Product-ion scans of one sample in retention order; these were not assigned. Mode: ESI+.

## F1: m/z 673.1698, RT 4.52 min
|mass|INTENSITY %|
|-----|-----|
|79.054|3.1|
|85.029|3.3|
|95.086|4.3|
|105.034|100.0|
|106.037|3.4|
|107.049|74.9|
|107.086|3.3|
|108.053|4.3|
|121.028|3.9|
|121.065|14.1|
|123.044|10.1|
|131.049|6.7|
|133.065|6.9|
|137.060|3.8|
|147.044|49.5|
|152.011|3.1|
|165.018|15.3|
|165.055|4.9|
|168.061|3.2|
|177.054|5.6|
|179.033|6.3|
|183.029|11.8|
|191.033|4.8|
|197.022|20.9|
|249.077|4.3|
|273.076|5.9|
|285.075|19.6|
|286.079|6.1|
|288.885|2.9|
|315.085|2.9|
|399.180|5.1|
|400.183|6.2|
|485.307|20.1|
|486.308|4.9|
|648.424|3.4|
|673.170|76.1|

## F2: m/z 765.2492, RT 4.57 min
|mass|INTENSITY %|
|-----|-----|
|91.926|5.9|
|105.034|96.6|
|107.049|54.3|
|119.050|5.9|
|121.064|7.9|
|123.044|7.1|
|131.049|5.2|
|131.979|4.6|
|137.060|8.9|
|141.092|4.3|
|147.044|21.1|
|151.039|10.2|
|165.019|5.4|
|167.070|6.0|
|181.047|99.5|
|213.091|100.0|
|214.096|10.2|
|256.234|4.8|
|285.073|5.7|
|287.089|6.1|
|289.067|54.1|
|299.088|6.6|
|335.219|19.5|
|453.189|91.9|
|454.193|27.1|
|501.151|10.7|
|553.171|32.4|
|554.173|6.2|
|607.213|5.5|
|765.250|17.1|

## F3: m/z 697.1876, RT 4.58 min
|mass|INTENSITY %|
|-----|-----|
|105.034|100.0|
|107.049|21.6|
|108.052|1.6|
|119.049|3.0|
|121.065|2.3|
|123.044|1.9|
|131.049|2.6|
|133.065|1.7|
|135.042|5.5|
|137.060|2.6|
|147.044|65.9|
|148.048|4.9|
|151.039|1.7|
|167.033|2.2|
|167.071|1.8|
|169.026|1.8|
|179.032|29.2|
|180.036|1.5|
|213.092|1.6|
|231.064|1.9|
|241.084|6.3|
|249.076|1.6|
|257.083|1.5|
|271.060|1.6|
|274.284|1.4|
|285.075|1.8|
|335.219|2.8|
|336.223|1.6|
|353.102|12.0|
|371.114|11.9|
|384.183|1.7|
|420.412|1.4|
|422.652|1.5|
|435.105|28.8|
|436.109|5.0|
|697.187|9.8|

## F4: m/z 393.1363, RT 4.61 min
|mass|INTENSITY %|
|-----|-----|
|71.086|2.3|
|105.034|14.9|
|107.049|23.7|
|107.085|1.0|
|108.052|1.5|
|121.028|3.9|
|121.065|4.0|
|133.065|1.5|
|147.044|3.9|
|149.023|9.0|
|150.027|4.4|
|167.034|3.0|
|179.034|100.0|
|179.069|10.7|
|180.037|7.3|
|193.050|4.7|
|197.044|67.6|
|198.049|5.9|
|205.050|19.5|
|206.053|2.6|
|257.044|1.4|
|257.081|1.1|
|271.059|2.5|
|287.054|10.7|
|287.091|6.3|
|288.059|1.4|
|299.055|48.3|
|299.091|44.9|
|299.124|1.3|
|300.058|7.0|
|300.094|8.7|
|351.185|4.4|
|393.137|13.4|

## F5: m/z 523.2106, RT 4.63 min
|mass|INTENSITY %|
|-----|-----|
|81.070|1.1|
|91.054|3.6|
|91.059|1.0|
|91.926|2.0|
|93.070|1.1|
|95.085|1.4|
|105.034|8.7|
|107.049|10.7|
|119.049|3.6|
|121.065|3.9|
|131.049|3.4|
|133.064|0.9|
|133.101|1.0|
|137.060|1.7|
|139.039|1.9|
|147.044|6.0|
|149.174|1.0|
|153.017|0.8|
|177.054|1.5|
|201.011|1.0|
|213.091|37.5|
|249.076|2.1|
|296.102|1.4|
|337.017|1.0|
|417.168|25.8|
|418.170|6.5|
|523.210|100.0|

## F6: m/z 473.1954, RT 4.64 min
|mass|INTENSITY %|
|-----|-----|
|107.049|23.0|
|108.053|1.9|
|111.044|1.4|
|121.065|7.4|
|127.039|1.1|
|133.065|1.4|
|153.055|1.1|
|167.071|1.3|
|179.070|6.8|
|213.091|5.6|
|227.071|1.3|
|237.091|1.7|
|239.070|7.4|
|240.075|1.2|
|241.086|100.0|
|242.089|15.0|
|253.086|1.4|
|255.101|2.0|
|259.096|1.8|
|273.112|3.2|
|335.128|22.5|
|336.131|4.7|
|347.127|2.0|
|367.210|1.0|
|447.349|1.2|

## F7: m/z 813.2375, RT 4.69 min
|mass|INTENSITY %|
|-----|-----|
|69.034|6.4|
|105.034|100.0|
|106.037|5.3|
|107.049|19.6|
|118.039|5.6|
|123.043|1.5|
|127.039|9.9|
|133.026|54.0|
|134.030|1.7|
|135.042|16.9|
|147.044|5.0|
|161.021|2.0|
|162.029|27.6|
|179.032|30.3|
|211.074|3.8|
|229.084|8.7|
|237.052|7.4|
|241.084|3.8|
|255.063|25.4|
|256.065|1.7|
|267.086|1.5|
|273.073|26.5|
|274.077|1.6|
|285.073|2.0|
|289.068|29.3|
|290.072|2.4|
|297.074|2.1|
|335.074|14.1|
|413.121|7.0|
|534.149|7.9|
|551.153|24.5|
|552.156|6.3|
|645.195|37.8|
|646.196|12.1|
|707.196|15.7|
|708.197|5.9|

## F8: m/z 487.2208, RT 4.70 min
|mass|INTENSITY %|
|-----|-----|
|107.049|100.0|
|108.052|9.5|
|119.049|15.3|
|121.065|10.7|
|133.065|16.6|
|137.060|6.9|
|147.080|5.3|
|149.060|4.6|
|153.018|4.1|
|153.055|4.8|
|165.018|85.6|
|165.055|4.6|
|166.022|35.9|
|167.023|5.0|
|183.029|73.1|
|184.032|30.0|
|185.033|6.2|
|191.034|6.4|
|193.086|7.7|
|213.091|58.0|
|214.094|29.2|
|273.076|11.0|
|274.079|12.8|
|275.127|23.4|
|285.075|61.6|
|286.079|80.5|
|287.082|14.7|
|287.127|70.6|
|288.131|12.6|
|369.244|5.5|
|381.170|5.1|
|393.172|5.8|
|397.237|9.6|
|398.242|4.3|
|415.249|8.4|
|447.347|5.2|

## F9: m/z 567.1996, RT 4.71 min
|mass|INTENSITY %|
|-----|-----|
|105.034|7.6|
|107.049|100.0|
|108.053|8.5|
|119.049|13.2|
|131.049|11.8|
|137.060|11.1|
|147.044|14.2|
|153.055|15.3|
|154.058|4.9|
|155.034|9.6|
|165.055|34.4|
|166.058|12.6|
|167.034|18.5|
|213.056|12.5|
|213.091|32.1|
|214.094|16.7|
|225.055|8.8|
|225.091|17.7|
|226.095|10.1|
|237.055|40.5|
|238.058|5.1|
|259.096|13.5|
|260.100|11.8|
|261.074|9.0|
|285.092|7.9|
|301.084|6.2|
|303.100|6.8|
|313.085|19.8|
|314.089|7.1|
|319.095|5.1|
|331.096|60.6|
|332.100|13.7|
|343.097|5.6|
|407.128|16.7|
|408.132|5.6|
|425.136|9.0|

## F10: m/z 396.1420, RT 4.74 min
|mass|INTENSITY %|
|-----|-----|
|103.054|3.4|
|105.034|28.4|
|107.049|42.1|
|108.052|16.4|
|109.054|3.9|
|131.049|53.2|
|147.044|16.6|
|148.047|13.4|
|149.024|4.7|
|149.049|6.2|
|167.034|16.1|
|168.037|13.2|
|169.038|9.5|
|179.034|96.4|
|180.037|100.0|
|181.039|84.4|
|182.042|9.1|
|195.067|3.3|
|197.044|70.7|
|198.048|74.4|
|199.049|57.4|
|200.052|5.9|
|205.050|5.0|
|206.053|7.9|
|207.055|6.0|
|275.080|5.6|
|287.091|12.1|
|288.094|37.0|
|289.097|71.3|
|290.099|9.7|
|299.091|9.3|
|300.094|32.4|
|301.097|72.9|
|302.099|10.9|
|379.315|4.0|
|396.142|9.9|

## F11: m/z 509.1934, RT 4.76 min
|mass|INTENSITY %|
|-----|-----|
|81.070|1.3|
|85.065|1.3|
|91.054|4.1|
|95.049|1.4|
|97.029|2.6|
|105.034|45.5|
|106.037|2.9|
|107.049|19.1|
|108.053|0.8|
|109.028|1.0|
|109.102|0.9|
|115.039|0.7|
|121.028|1.1|
|121.065|0.8|
|121.101|0.8|
|125.023|4.1|
|129.031|2.7|
|133.101|0.8|
|137.060|1.4|
|143.034|1.2|
|147.044|0.9|
|151.040|2.6|
|165.055|0.8|
|167.034|0.8|
|177.054|0.9|
|213.091|1.3|
|215.875|0.7|
|280.765|0.7|
|281.080|1.2|
|293.080|1.1|
|297.110|1.2|
|309.771|0.7|
|403.152|16.2|
|404.157|3.8|
|447.345|0.9|
|509.194|100.0|

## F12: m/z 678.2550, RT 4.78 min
|mass|INTENSITY %|
|-----|-----|
|81.034|1.3|
|91.054|1.6|
|95.049|1.9|
|103.054|1.5|
|105.034|100.0|
|106.037|6.1|
|107.049|8.1|
|109.028|2.1|
|127.039|1.5|
|131.049|56.3|
|132.052|4.2|
|165.018|2.0|
|183.029|1.5|
|195.029|1.5|
|213.091|1.3|
|231.065|2.8|
|249.075|3.1|
|275.091|1.2|
|285.075|2.3|
|297.074|1.1|
|301.069|1.2|
|353.102|15.5|
|354.106|3.3|
|371.113|10.8|
|372.117|2.5|
|379.118|6.5|
|380.122|2.1|
|397.128|5.5|
|398.131|1.4|
|492.404|3.1|

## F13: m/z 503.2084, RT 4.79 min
|mass|INTENSITY %|
|-----|-----|
|107.049|94.5|
|108.052|6.3|
|119.049|19.9|
|133.065|11.7|
|137.060|3.2|
|153.055|25.4|
|154.058|2.1|
|165.055|100.0|
|166.058|8.4|
|167.070|3.7|
|177.055|10.1|
|179.035|2.2|
|179.070|22.9|
|180.074|2.5|
|191.071|2.1|
|213.091|43.3|
|214.094|6.2|
|257.081|2.0|
|259.096|13.8|
|271.096|5.5|
|273.077|2.6|
|273.112|26.7|
|274.115|4.3|
|285.112|75.8|
|286.115|13.2|
|297.075|2.3|
|297.112|2.2|
|303.122|13.6|
|304.125|2.6|
|349.144|2.2|
|365.139|7.5|
|366.142|2.1|
|379.155|7.3|
|391.157|7.9|
|392.158|2.2|
|397.167|3.4|

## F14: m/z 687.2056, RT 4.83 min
|mass|INTENSITY %|
|-----|-----|
|81.034|2.2|
|83.086|1.6|
|95.049|2.3|
|105.034|100.0|
|106.037|7.5|
|107.049|5.5|
|109.028|1.7|
|121.065|1.6|
|133.026|1.5|
|135.042|5.5|
|147.044|2.6|
|149.058|5.1|
|177.054|1.3|
|179.032|27.3|
|180.035|2.2|
|193.047|14.6|
|211.058|1.8|
|241.084|2.5|
|249.076|1.7|
|255.101|1.2|
|257.080|1.6|
|271.058|1.6|
|273.074|2.2|
|299.090|1.6|
|377.161|1.4|
|393.095|27.4|
|394.098|5.2|
|655.179|7.8|
|656.181|1.9|
|669.194|4.9|
|670.198|2.5|
|687.203|10.0|

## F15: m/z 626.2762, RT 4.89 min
|mass|INTENSITY %|
|-----|-----|
|91.054|5.9|
|105.033|11.0|
|107.049|60.7|
|119.049|6.7|
|121.065|7.3|
|133.065|17.8|
|137.060|7.8|
|140.068|19.0|
|147.044|10.9|
|153.055|20.1|
|165.055|80.9|
|166.058|3.0|
|177.055|24.7|
|179.070|18.0|
|197.096|6.5|
|205.050|96.7|
|213.091|73.7|
|214.094|12.3|
|225.091|39.0|
|259.096|6.8|
|271.096|11.2|
|273.112|18.5|
|285.111|100.0|
|286.116|12.9|
|297.112|5.2|
|303.122|23.7|
|313.177|9.9|
|319.132|28.0|
|325.106|14.9|
|335.220|15.8|
|365.138|3.6|
|379.155|10.6|
|391.152|20.3|
|397.164|3.5|
|409.164|6.7|
|471.179|7.1|

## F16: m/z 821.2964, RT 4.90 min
|mass|INTENSITY %|
|-----|-----|
|107.049|68.2|
|119.049|24.7|
|123.044|13.1|
|137.060|6.3|
|139.039|11.5|
|147.044|13.8|
|151.039|15.5|
|163.039|25.3|
|165.070|6.6|
|175.039|9.5|
|177.055|6.7|
|181.050|7.2|
|183.080|61.8|
|184.084|7.1|
|211.075|27.5|
|213.091|60.2|
|214.094|8.5|
|225.091|23.9|
|227.070|30.8|
|229.086|94.9|
|230.089|10.0|
|241.086|11.9|
|245.080|8.9|
|257.081|30.3|
|269.080|26.0|
|285.075|16.9|
|297.076|7.4|
|303.086|7.9|
|319.134|10.2|
|335.219|100.0|
|336.223|18.4|
|351.123|11.3|
|391.116|15.0|
|457.163|13.2|
|497.159|9.6|
|509.194|16.7|

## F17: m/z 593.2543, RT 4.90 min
|mass|INTENSITY %|
|-----|-----|
|107.049|100.0|
|108.052|8.5|
|119.049|7.8|
|121.029|7.4|
|121.065|15.9|
|122.068|2.6|
|131.049|4.4|
|133.065|11.7|
|135.080|13.5|
|137.060|3.3|
|151.039|2.5|
|153.055|3.5|
|165.055|6.0|
|167.034|3.5|
|179.071|3.3|
|213.091|43.8|
|214.095|8.1|
|215.070|5.2|
|225.091|6.3|
|227.070|16.2|
|255.102|3.6|
|257.081|3.3|
|271.097|3.7|
|275.128|9.1|
|287.127|19.0|
|288.131|2.8|
|333.112|7.9|
|347.129|13.6|
|348.130|4.3|
|349.144|88.2|
|350.147|21.5|
|361.143|10.1|
|381.169|3.3|
|453.171|4.5|
|455.185|38.0|
|456.190|12.7|

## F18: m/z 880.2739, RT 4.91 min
|mass|INTENSITY %|
|-----|-----|
|105.034|12.9|
|107.049|100.0|
|108.052|8.2|
|119.049|4.9|
|121.065|4.9|
|123.044|7.9|
|133.065|7.7|
|139.039|32.0|
|147.044|21.6|
|151.039|19.8|
|153.055|6.4|
|163.039|20.8|
|165.055|7.3|
|179.071|6.1|
|195.029|6.1|
|213.091|40.9|
|219.065|5.2|
|233.081|5.6|
|245.081|16.1|
|257.080|18.2|
|269.082|5.7|
|271.059|22.3|
|273.112|8.2|
|285.075|22.1|
|285.108|10.3|
|297.076|7.2|
|301.069|13.7|
|313.067|5.5|
|337.109|5.4|
|351.123|15.7|
|365.100|5.6|
|377.103|5.3|
|391.118|12.0|
|395.113|8.0|
|407.114|7.5|
|459.147|11.6|

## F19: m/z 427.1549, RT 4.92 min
|mass|INTENSITY %|
|-----|-----|
|79.054|3.1|
|81.070|2.5|
|91.054|4.2|
|93.070|3.2|
|95.085|3.7|
|107.049|100.0|
|108.052|8.9|
|119.049|4.2|
|147.044|15.7|
|165.018|16.9|
|167.034|3.6|
|173.060|3.9|
|179.034|2.9|
|183.029|14.2|
|213.054|6.1|
|213.090|7.8|
|215.071|13.8|
|225.055|8.6|
|226.061|6.0|
|227.070|80.1|
|228.074|14.1|
|237.091|3.0|
|239.071|8.3|
|285.075|15.6|
|289.106|15.1|
|301.086|4.5|
|303.101|85.8|
|304.104|17.4|
|307.116|4.8|
|319.095|7.3|
|320.101|5.5|
|321.112|47.5|
|322.115|11.8|
|333.112|6.0|
|409.164|3.7|
|427.155|4.3|

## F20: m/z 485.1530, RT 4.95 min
|mass|INTENSITY %|
|-----|-----|
|95.049|6.1|
|107.049|91.4|
|108.052|6.0|
|121.065|25.4|
|133.065|7.5|
|147.044|4.2|
|165.018|49.6|
|166.022|4.1|
|177.018|68.9|
|178.022|7.4|
|183.029|13.7|
|191.034|4.4|
|195.029|88.4|
|196.032|8.4|
|203.034|4.9|
|227.070|84.3|
|228.074|11.6|
|239.070|3.3|
|241.086|15.2|
|253.049|21.0|
|271.060|49.9|
|272.063|8.1|
|273.075|21.9|
|274.078|3.4|
|285.075|59.1|
|286.079|10.7|
|289.070|8.9|
|297.075|100.0|
|298.079|17.0|
|347.128|79.5|
|348.131|20.5|
|373.108|4.7|
|379.117|59.1|
|380.121|14.7|
|391.118|89.6|
|392.121|25.3|

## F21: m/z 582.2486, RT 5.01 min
|mass|INTENSITY %|
|-----|-----|
|91.054|1.7|
|107.049|24.0|
|119.049|9.5|
|137.060|3.2|
|147.044|4.1|
|153.019|2.7|
|153.055|57.0|
|154.058|4.0|
|165.055|100.0|
|166.058|8.1|
|167.034|7.6|
|169.101|2.5|
|177.055|10.4|
|179.033|2.1|
|195.081|1.9|
|197.096|5.0|
|211.076|3.5|
|213.091|70.6|
|214.095|8.9|
|225.091|37.6|
|226.094|5.5|
|247.096|7.5|
|259.096|81.0|
|260.100|12.2|
|271.096|8.1|
|319.133|28.6|
|320.136|6.0|
|331.133|2.2|
|353.139|8.6|
|354.141|2.2|
|365.139|22.1|
|366.142|5.2|
|425.175|7.2|
|426.178|1.8|
|447.347|2.0|
|471.179|3.3|

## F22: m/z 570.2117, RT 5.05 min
|mass|INTENSITY %|
|-----|-----|
|67.055|1.9|
|79.054|2.5|
|81.070|3.9|
|91.054|1.2|
|95.085|2.2|
|97.101|2.0|
|105.033|3.4|
|107.049|31.8|
|107.085|2.1|
|108.052|1.2|
|109.101|3.7|
|119.049|2.3|
|121.065|1.1|
|121.101|2.3|
|123.044|2.3|
|131.049|4.1|
|135.117|1.2|
|147.044|14.8|
|159.044|31.2|
|160.047|2.6|
|175.039|7.3|
|177.055|1.1|
|235.076|5.4|
|237.091|15.1|
|238.094|3.0|
|265.086|11.1|
|266.089|1.1|
|275.069|2.7|
|277.086|100.0|
|278.089|21.3|
|289.086|3.1|
|295.096|9.7|
|383.127|9.1|
|384.131|2.0|
|447.345|2.2|
|465.135|1.2|

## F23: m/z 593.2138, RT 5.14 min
|mass|INTENSITY %|
|-----|-----|
|107.049|100.0|
|108.052|8.0|
|119.049|14.7|
|133.065|7.0|
|137.060|3.0|
|139.039|8.7|
|151.039|10.8|
|181.049|9.7|
|193.050|6.8|
|195.029|4.5|
|213.091|25.3|
|214.094|6.8|
|225.092|3.2|
|227.070|6.3|
|233.081|3.3|
|245.081|14.0|
|257.081|3.9|
|275.091|4.2|
|286.079|2.9|
|287.091|26.6|
|287.127|10.4|
|288.094|4.4|
|297.075|3.3|
|299.091|7.8|
|347.128|18.1|
|348.132|4.2|
|349.143|15.9|
|350.146|3.8|
|351.123|6.0|
|361.144|14.4|
|375.122|4.3|
|381.132|10.0|
|392.121|3.3|
|393.132|25.0|
|394.137|4.4|
|455.187|4.4|

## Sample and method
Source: Mus musculus
Acquired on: Q Exactive
Preparation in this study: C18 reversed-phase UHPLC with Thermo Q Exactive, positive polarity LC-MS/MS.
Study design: Untargeted metabolomics of mice exposed to sleep disruption.
This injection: treatment: sleep disruption (group not specified); method: C18 reversed-phase UHPLC, positive mode, Q Exactive; strain: C57BL/6N
Title: ONR MouseStudy
